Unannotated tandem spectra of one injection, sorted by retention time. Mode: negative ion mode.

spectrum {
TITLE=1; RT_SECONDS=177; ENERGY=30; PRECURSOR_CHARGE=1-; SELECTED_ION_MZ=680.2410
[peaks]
81.955,0.05
112.985,0.09
196.038,0.08
279.233,1.00
381.389,0.05
388.203,0.06
405.873,0.05
476.277,0.50
481.692,0.05
544.267,0.16
}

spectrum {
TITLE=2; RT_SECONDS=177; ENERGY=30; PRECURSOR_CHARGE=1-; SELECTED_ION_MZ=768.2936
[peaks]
112.985,1.00
135.176,0.08
329.195,0.09
351.941,0.10
352.168,0.10
380.372,0.09
405.370,0.09
574.050,0.09
635.527,0.10
}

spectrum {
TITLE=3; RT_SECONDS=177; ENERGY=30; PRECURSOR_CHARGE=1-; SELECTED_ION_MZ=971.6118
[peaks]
135.924,0.03
252.814,0.03
255.233,0.04
279.233,1.00
282.264,0.03
304.189,0.03
309.944,0.03
340.997,0.03
433.015,0.03
476.277,0.26
498.844,0.04
500.367,0.03
}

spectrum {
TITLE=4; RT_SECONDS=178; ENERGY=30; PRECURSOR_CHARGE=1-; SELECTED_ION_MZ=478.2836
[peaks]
78.959,0.03
121.002,0.02
152.995,0.06
171.006,0.06
196.037,0.06
197.041,0.03
198.042,0.03
213.805,0.02
214.048,0.03
279.233,0.60
280.236,0.58
281.239,1.00
364.071,0.02
396.388,0.02
404.258,0.03
}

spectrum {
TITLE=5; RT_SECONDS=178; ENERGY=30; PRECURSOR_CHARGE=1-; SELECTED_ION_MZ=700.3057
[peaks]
84.085,0.05
92.912,0.05
112.985,1.00
129.078,0.05
196.061,0.05
205.152,0.05
223.843,0.05
237.785,0.05
309.735,0.05
423.046,0.06
441.276,0.06
455.118,0.05
476.989,0.06
}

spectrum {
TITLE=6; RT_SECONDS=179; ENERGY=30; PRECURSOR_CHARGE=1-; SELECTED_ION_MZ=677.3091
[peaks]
90.010,0.04
105.869,0.04
112.985,1.00
113.989,0.05
131.062,0.04
155.948,0.04
374.331,0.04
406.298,0.04
}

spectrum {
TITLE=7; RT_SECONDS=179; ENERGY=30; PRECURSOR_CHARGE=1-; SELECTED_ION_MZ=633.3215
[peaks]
86.981,0.09
101.883,0.09
112.985,1.00
138.876,0.09
173.826,0.10
334.221,0.12
508.508,0.12
511.594,0.10
}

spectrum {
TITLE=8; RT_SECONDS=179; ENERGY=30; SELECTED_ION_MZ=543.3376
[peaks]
114.078,0.04
207.849,0.04
210.072,0.04
255.233,0.60
256.236,1.00
257.239,0.59
258.242,0.42
339.200,0.09
358.044,0.04
407.292,0.49
482.316,0.05
483.318,0.22
485.285,0.07
}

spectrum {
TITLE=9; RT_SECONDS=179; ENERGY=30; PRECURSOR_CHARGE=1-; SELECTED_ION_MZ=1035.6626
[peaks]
85.970,0.03
87.100,0.03
148.813,0.04
148.822,0.09
148.831,0.15
148.841,0.09
148.849,0.08
148.858,0.03
179.063,0.03
237.236,0.03
255.233,1.00
385.970,0.04
480.309,0.51
725.612,0.03
958.146,0.03
}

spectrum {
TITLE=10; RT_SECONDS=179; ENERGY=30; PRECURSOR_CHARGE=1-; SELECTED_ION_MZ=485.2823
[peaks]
485.198,0.01
485.282,1.00
485.365,0.01
}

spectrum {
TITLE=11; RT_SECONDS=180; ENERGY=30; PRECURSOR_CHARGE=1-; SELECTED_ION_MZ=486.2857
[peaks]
173.489,0.01
486.286,1.00
}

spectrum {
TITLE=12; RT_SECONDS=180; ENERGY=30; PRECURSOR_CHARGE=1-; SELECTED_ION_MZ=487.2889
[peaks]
120.899,0.01
132.130,0.02
333.693,0.02
350.841,0.02
351.189,0.02
403.202,0.02
445.736,0.02
487.289,1.00
}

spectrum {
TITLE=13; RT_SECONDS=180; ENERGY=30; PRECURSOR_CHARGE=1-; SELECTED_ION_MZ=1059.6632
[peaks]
80.034,0.14
95.985,0.12
139.927,0.13
203.843,0.15
244.249,0.15
255.233,0.71
278.799,0.12
279.233,1.00
318.155,0.15
480.311,0.49
504.312,0.69
581.504,0.15
597.776,0.15
734.796,0.15
980.570,0.15
}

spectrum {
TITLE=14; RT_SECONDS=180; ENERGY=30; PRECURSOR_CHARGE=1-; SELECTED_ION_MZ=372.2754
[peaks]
77.009,0.66
84.028,0.61
85.118,0.70
86.084,0.77
111.900,0.76
145.930,1.00
191.781,0.74
202.044,0.66
225.137,0.66
240.796,0.87
255.909,0.68
259.808,0.81
281.190,0.71
}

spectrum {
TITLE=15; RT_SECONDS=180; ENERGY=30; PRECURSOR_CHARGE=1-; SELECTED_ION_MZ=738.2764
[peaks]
120.909,0.04
146.961,0.11
174.956,1.00
247.033,0.04
648.947,0.04
}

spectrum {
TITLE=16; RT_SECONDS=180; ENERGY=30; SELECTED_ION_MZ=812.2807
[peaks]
95.966,0.05
112.985,1.00
180.973,0.17
248.960,0.14
264.075,0.05
427.206,0.04
485.283,0.14
747.562,0.05
}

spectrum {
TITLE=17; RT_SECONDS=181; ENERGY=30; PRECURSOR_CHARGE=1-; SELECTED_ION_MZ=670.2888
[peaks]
115.950,0.05
118.966,0.05
146.961,0.41
174.956,1.00
184.904,0.05
194.020,0.05
279.233,0.10
604.643,0.05
}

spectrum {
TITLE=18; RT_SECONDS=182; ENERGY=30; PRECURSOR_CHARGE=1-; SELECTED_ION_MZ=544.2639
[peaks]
152.996,0.06
196.038,0.04
214.049,0.02
256.236,0.01
257.239,0.01
279.233,1.00
280.020,0.01
408.295,0.03
476.278,0.12
505.751,0.01
544.268,0.02
}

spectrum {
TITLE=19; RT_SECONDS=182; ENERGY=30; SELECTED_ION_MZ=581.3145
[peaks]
75.983,0.03
282.251,0.03
353.002,0.04
362.109,0.03
384.086,0.03
403.230,0.03
440.243,0.03
485.282,1.00
558.798,0.03
}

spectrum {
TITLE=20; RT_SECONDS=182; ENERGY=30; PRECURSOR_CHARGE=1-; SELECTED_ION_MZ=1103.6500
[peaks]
111.149,0.29
112.985,1.00
148.878,0.30
187.136,0.30
255.234,0.46
303.036,0.28
327.678,0.25
336.908,0.24
408.876,0.35
457.986,0.36
534.818,0.29
551.836,0.28
932.463,0.39
982.169,0.29
}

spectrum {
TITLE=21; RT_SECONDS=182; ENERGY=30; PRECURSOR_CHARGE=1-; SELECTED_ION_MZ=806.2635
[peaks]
104.976,0.06
146.961,0.07
148.808,0.12
148.816,0.14
148.825,0.19
148.835,0.39
148.843,0.17
148.852,0.11
148.860,0.08
174.956,1.00
242.137,0.07
242.943,0.20
616.918,0.07
738.666,0.07
}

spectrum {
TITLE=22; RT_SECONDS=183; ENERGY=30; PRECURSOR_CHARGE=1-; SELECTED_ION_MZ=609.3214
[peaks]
75.088,0.03
96.964,0.03
112.985,1.00
113.988,0.07
183.198,0.03
485.284,0.06
486.286,0.18
}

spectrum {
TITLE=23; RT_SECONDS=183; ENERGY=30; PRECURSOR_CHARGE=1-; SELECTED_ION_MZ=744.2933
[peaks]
96.060,0.02
112.985,1.00
169.208,0.02
180.973,0.14
210.844,0.03
238.289,0.02
578.786,0.03
658.842,0.03
}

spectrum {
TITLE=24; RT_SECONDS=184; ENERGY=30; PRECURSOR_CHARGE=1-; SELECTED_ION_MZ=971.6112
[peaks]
94.857,0.05
123.959,0.05
124.063,0.05
145.949,0.07
210.160,0.05
216.773,0.06
217.842,0.06
239.159,0.07
279.233,1.00
367.201,0.07
414.211,0.06
476.278,0.17
521.287,0.07
}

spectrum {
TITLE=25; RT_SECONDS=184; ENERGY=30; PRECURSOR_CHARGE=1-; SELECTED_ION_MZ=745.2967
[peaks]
83.066,0.08
91.881,0.10
112.985,1.00
200.228,0.08
205.794,0.10
247.263,0.09
}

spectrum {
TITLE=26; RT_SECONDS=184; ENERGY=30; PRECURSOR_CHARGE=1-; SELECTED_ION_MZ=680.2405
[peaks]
99.856,0.07
112.985,0.10
116.928,0.08
279.233,1.00
282.121,0.08
409.669,0.10
476.278,0.64
544.265,0.18
}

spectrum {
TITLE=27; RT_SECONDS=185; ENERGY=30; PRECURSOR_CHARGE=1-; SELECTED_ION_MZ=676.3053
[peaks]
112.985,1.00
178.197,0.01
180.973,0.02
230.041,0.02
232.013,0.01
255.233,0.03
324.891,0.02
396.182,0.02
406.170,0.01
489.772,0.01
503.736,0.02
578.284,0.02
}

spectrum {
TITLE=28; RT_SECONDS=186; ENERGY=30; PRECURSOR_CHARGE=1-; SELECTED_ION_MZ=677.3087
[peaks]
112.985,1.00
113.989,0.09
139.060,0.05
297.723,0.06
566.393,0.06
}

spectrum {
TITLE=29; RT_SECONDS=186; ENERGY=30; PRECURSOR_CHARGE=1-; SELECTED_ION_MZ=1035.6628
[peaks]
106.912,0.08
255.233,1.00
272.318,0.11
284.739,0.10
480.308,0.53
557.300,0.10
728.401,0.09
735.524,0.09
}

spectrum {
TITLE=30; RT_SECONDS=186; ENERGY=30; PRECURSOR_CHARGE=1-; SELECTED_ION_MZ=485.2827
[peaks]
485.200,0.01
485.282,1.00
485.366,0.01
}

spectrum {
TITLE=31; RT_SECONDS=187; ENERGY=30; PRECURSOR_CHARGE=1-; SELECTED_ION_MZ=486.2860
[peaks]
173.487,0.01
486.286,1.00
}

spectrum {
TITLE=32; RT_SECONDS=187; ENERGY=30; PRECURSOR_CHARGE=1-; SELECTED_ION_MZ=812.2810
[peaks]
112.985,1.00
125.094,0.07
147.114,0.08
180.973,0.18
248.960,0.08
257.106,0.07
282.085,0.07
308.132,0.07
350.973,0.07
355.892,0.06
399.081,0.08
406.142,0.07
}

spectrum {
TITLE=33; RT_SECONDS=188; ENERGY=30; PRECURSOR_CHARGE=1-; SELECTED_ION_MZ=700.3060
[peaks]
112.985,1.00
150.080,0.11
355.069,0.11
534.043,0.10
541.004,0.11
574.448,0.11
}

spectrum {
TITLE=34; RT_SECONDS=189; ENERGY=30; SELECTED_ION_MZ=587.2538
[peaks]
112.985,0.02
127.051,0.04
145.061,0.03
262.820,0.02
339.302,0.02
361.799,0.02
365.282,0.05
383.291,1.00
451.280,0.02
473.257,0.02
485.282,0.02
569.130,0.02
}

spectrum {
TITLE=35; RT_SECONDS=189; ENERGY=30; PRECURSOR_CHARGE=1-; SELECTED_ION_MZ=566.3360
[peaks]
224.069,0.01
242.080,0.03
279.233,0.03
280.236,0.03
281.249,1.00
485.282,0.02
506.324,0.08
}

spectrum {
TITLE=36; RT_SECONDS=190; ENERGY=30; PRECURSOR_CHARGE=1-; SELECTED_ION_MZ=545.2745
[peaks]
81.115,0.08
99.105,0.07
145.813,0.11
148.812,0.12
148.819,0.22
148.827,0.31
148.836,0.38
148.844,0.25
148.853,0.12
152.850,0.10
163.076,0.89
226.979,0.08
245.052,0.10
245.799,0.08
279.232,0.23
280.236,1.00
344.701,0.08
477.280,0.14
512.010,0.09
536.068,0.08
}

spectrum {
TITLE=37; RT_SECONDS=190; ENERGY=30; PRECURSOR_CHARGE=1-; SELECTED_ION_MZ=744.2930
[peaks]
89.057,0.05
104.002,0.05
112.985,1.00
180.972,0.14
425.686,0.07
506.226,0.05
508.145,0.06
534.320,0.05
}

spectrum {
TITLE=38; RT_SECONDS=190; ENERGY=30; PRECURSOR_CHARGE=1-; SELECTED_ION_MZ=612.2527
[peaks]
116.928,0.05
152.996,0.09
189.972,0.04
279.233,1.00
309.108,0.05
379.778,0.04
476.278,0.42
486.285,0.07
544.265,0.12
}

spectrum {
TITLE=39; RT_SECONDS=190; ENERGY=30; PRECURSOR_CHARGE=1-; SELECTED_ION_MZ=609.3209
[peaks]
112.985,1.00
153.063,0.09
157.107,0.07
197.850,0.09
266.937,0.08
485.281,0.09
486.286,0.54
}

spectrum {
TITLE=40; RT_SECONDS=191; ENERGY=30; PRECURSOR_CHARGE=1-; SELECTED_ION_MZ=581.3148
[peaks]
86.029,0.04
95.989,0.03
144.058,0.03
144.821,0.04
162.798,0.03
241.863,0.03
390.437,0.04
436.883,0.04
449.232,0.07
464.714,0.04
467.244,0.41
485.282,1.00
526.839,0.04
}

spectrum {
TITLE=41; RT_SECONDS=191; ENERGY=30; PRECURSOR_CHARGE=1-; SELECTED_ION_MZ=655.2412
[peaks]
79.032,0.06
83.111,0.05
112.985,0.13
131.084,0.05
157.180,0.05
195.012,0.06
282.809,0.06
383.291,1.00
451.279,0.10
473.262,0.08
506.134,0.06
516.882,0.07
}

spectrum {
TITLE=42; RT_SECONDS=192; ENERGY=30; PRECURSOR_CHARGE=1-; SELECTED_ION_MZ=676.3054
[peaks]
111.906,0.05
112.985,1.00
331.381,0.05
377.046,0.06
399.263,0.06
408.461,0.04
451.440,0.05
633.342,0.05
637.200,0.05
}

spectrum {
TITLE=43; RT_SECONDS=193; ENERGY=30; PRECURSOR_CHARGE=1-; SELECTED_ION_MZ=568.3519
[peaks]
152.995,0.01
168.043,0.01
226.074,0.01
242.080,0.03
243.083,0.02
244.084,0.02
281.249,0.94
282.252,0.97
283.255,1.00
506.326,0.02
507.329,0.02
508.331,0.18
}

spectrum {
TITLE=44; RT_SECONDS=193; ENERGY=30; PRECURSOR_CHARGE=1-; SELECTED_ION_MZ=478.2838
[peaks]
214.048,0.02
281.249,1.00
}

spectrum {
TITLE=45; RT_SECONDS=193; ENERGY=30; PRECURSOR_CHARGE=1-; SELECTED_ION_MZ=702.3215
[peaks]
112.985,1.00
148.812,0.02
148.820,0.03
148.829,0.04
148.838,0.04
148.846,0.03
148.855,0.02
148.862,0.01
180.973,0.03
281.249,0.04
474.106,0.01
601.065,0.01
}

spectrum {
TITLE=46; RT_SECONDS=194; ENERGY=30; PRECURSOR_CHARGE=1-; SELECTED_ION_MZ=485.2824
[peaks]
173.488,0.01
485.282,1.00
}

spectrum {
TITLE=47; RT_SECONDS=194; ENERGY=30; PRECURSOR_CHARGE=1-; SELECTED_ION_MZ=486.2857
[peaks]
106.037,0.01
122.961,0.01
237.920,0.01
271.753,0.01
476.700,0.01
486.286,1.00
}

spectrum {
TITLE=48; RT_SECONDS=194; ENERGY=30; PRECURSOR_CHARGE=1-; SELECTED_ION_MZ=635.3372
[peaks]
112.985,1.00
113.989,0.08
134.092,0.01
172.787,0.01
281.248,0.03
282.252,0.04
286.758,0.01
439.390,0.01
489.340,0.01
507.328,0.03
620.479,0.02
}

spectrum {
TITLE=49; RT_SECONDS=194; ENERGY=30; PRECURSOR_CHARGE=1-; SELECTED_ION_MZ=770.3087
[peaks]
84.110,0.02
95.872,0.02
104.090,0.02
112.985,1.00
180.176,0.02
180.973,0.08
243.248,0.02
255.241,0.02
256.980,0.03
341.414,0.02
361.883,0.02
606.952,0.03
618.614,0.02
731.425,0.02
}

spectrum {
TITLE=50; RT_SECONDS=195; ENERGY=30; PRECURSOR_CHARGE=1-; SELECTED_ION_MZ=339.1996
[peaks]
84.022,0.02
99.133,0.02
117.070,0.02
124.065,0.02
181.071,0.03
295.264,0.04
339.200,1.00
}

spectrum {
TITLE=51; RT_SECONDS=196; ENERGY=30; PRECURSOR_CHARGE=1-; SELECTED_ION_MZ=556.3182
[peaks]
242.080,0.02
281.248,1.00
506.325,0.10
}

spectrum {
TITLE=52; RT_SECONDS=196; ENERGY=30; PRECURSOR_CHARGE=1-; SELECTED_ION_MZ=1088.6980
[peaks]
166.209,0.01
189.101,0.01
206.777,0.01
222.772,0.01
231.817,0.01
242.080,0.03
251.725,0.01
281.248,1.00
282.252,0.51
506.325,0.33
507.328,0.31
535.736,0.01
581.191,0.01
694.966,0.01
727.020,0.01
803.715,0.01
}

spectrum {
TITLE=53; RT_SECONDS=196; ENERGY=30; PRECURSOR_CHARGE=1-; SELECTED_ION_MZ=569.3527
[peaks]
146.069,0.01
242.079,0.03
243.083,0.02
281.248,0.44
282.252,1.00
283.255,0.61
284.258,0.45
507.328,0.03
508.329,0.01
509.333,0.16
}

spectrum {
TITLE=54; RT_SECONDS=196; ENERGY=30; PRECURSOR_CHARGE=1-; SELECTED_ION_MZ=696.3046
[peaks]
146.961,0.41
174.956,1.00
201.893,0.02
277.069,0.02
285.355,0.03
330.212,0.02
347.927,0.02
369.779,0.02
393.869,0.02
678.824,0.02
}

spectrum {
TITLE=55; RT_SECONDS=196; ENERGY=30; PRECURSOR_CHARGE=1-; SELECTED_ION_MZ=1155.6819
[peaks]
112.985,1.00
153.842,0.05
181.108,0.05
281.248,0.38
304.820,0.05
344.284,0.05
405.823,0.06
425.317,0.05
506.324,0.18
534.307,0.06
555.939,0.06
596.890,0.06
1067.880,0.06
}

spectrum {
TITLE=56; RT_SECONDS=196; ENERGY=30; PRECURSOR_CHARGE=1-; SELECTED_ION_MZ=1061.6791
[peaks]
119.973,0.04
152.161,0.04
224.070,0.05
255.233,0.54
257.951,0.04
281.248,1.00
390.439,0.05
407.041,0.05
467.504,0.04
480.309,0.70
506.325,0.47
899.317,0.06
}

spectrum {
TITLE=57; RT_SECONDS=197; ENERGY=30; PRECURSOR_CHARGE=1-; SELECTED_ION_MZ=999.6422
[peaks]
214.048,0.03
281.248,1.00
478.293,0.18
}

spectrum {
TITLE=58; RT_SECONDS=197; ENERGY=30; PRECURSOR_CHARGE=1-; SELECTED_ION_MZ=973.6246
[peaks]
95.922,0.04
154.202,0.03
196.038,0.08
212.960,0.03
255.233,0.62
281.249,1.00
383.291,0.10
384.295,0.07
452.277,0.35
478.293,0.18
491.551,0.04
505.191,0.03
565.313,0.04
594.416,0.03
949.194,0.04
}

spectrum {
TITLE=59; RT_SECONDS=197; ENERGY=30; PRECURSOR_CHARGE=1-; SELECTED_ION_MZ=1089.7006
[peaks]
186.934,0.03
242.080,0.04
281.248,1.00
282.252,0.65
283.255,0.20
506.325,0.28
507.327,0.40
508.331,0.20
722.536,0.03
}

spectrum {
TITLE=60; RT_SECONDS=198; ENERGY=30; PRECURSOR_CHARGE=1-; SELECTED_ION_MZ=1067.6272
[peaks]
148.836,0.08
214.048,0.03
281.248,1.00
304.375,0.02
388.874,0.02
411.506,0.02
455.895,0.02
478.294,0.48
529.075,0.02
}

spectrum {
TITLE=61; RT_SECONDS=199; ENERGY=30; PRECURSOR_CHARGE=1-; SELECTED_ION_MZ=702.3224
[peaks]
112.985,1.00
129.840,0.01
163.943,0.01
166.015,0.01
176.853,0.01
236.073,0.01
281.249,0.04
326.335,0.01
354.740,0.01
366.114,0.01
562.684,0.01
}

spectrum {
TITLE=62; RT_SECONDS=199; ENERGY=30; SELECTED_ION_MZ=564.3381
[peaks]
224.069,0.05
242.080,0.03
255.232,0.01
279.233,1.00
281.248,0.02
504.309,0.18
}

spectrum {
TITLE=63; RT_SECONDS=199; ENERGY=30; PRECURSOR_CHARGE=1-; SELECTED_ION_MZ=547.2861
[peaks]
88.094,0.01
125.973,0.01
214.049,0.02
281.249,0.40
282.252,1.00
334.400,0.01
380.332,0.01
420.842,0.01
479.298,0.10
482.733,0.01
498.061,0.01
}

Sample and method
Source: Helicoverpa armigera
Mass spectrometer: Thermo Fusion Tribrid Orbitrap
Time: early response (0.5-6 h)
Method: negative mode
Material: whole larvae
Medium: artificial diet
Treatment: artificial diet with rCanPI-7 protease inhibitor
This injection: sample source: Early
Title: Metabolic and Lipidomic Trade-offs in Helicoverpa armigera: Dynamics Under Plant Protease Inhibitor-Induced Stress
